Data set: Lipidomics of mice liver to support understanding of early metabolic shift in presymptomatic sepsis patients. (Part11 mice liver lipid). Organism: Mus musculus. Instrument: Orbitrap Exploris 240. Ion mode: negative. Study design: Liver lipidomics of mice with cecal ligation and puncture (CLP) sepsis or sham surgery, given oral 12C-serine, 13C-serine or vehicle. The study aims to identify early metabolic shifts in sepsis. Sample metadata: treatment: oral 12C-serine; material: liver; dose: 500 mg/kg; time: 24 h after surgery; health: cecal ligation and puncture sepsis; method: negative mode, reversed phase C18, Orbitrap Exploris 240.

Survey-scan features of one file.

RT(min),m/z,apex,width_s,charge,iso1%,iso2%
7.20,953.536,1.6e6,7,1,56,19
7.20,1015.507,8.8e5,7,1,61,22
7.20,585.329,5.3e5,5,1,50,23
7.20,1001.519,4.0e5,5,1,58,25
7.20,1024.505,3.5e5,5,-,-,-
7.20,554.479,3.1e5,5,1,37,-
7.22,885.549,4.7e7,7,1,53,16
7.22,491.359,4.5e5,29,-,-,-
7.22,889.561,3.1e5,8,-,-,-
7.22,818.530,3.0e5,11,-,-,-
7.25,888.558,1.8e6,7,-,-,-
7.25,203.087,4.5e5,10,-,-,-
7.27,826.560,4.4e7,10,1,50,15
7.30,762.507,7.0e7,9,1,47,13
7.30,846.469,3.1e5,13,-,-,-
7.32,830.495,2.5e6,12,1,52,13
7.32,894.547,1.9e6,13,1,45,19
7.32,892.465,1.4e6,12,1,53,20
7.32,924.481,3.7e5,12,1,56,-
7.33,956.517,9.6e5,14,1,59,20
7.33,816.530,5.5e5,14,1,66,-
7.33,898.482,4.5e5,9,1,56,23
7.33,860.474,4.0e5,12,1,46,-
7.33,896.487,3.3e5,10,1,46,-
7.34,726.508,3.9e5,8,1,38,-
7.34,962.534,3.2e5,14,1,57,-
7.34,878.522,3.2e5,13,1,44,22
7.36,685.481,5.7e5,21,1,39,13
7.36,960.452,5.2e5,8,1,54,-
7.40,304.914,3.6e5,8,-,-,-
7.41,210.950,1.4e6,8,-,-,-
7.41,256.955,1.4e6,8,-,-,-
7.41,299.002,5.4e5,8,-,-,-
7.41,982.533,4.6e5,8,-,-,-
7.45,920.562,7.9e5,8,1,60,22
7.45,986.469,2.9e5,6,1,55,-
7.46,852.575,1.0e7,10,1,51,14
7.46,856.510,1.0e6,7,1,57,17
7.46,918.481,7.0e5,7,1,49,13
7.46,749.581,4.7e5,7,1,52,-
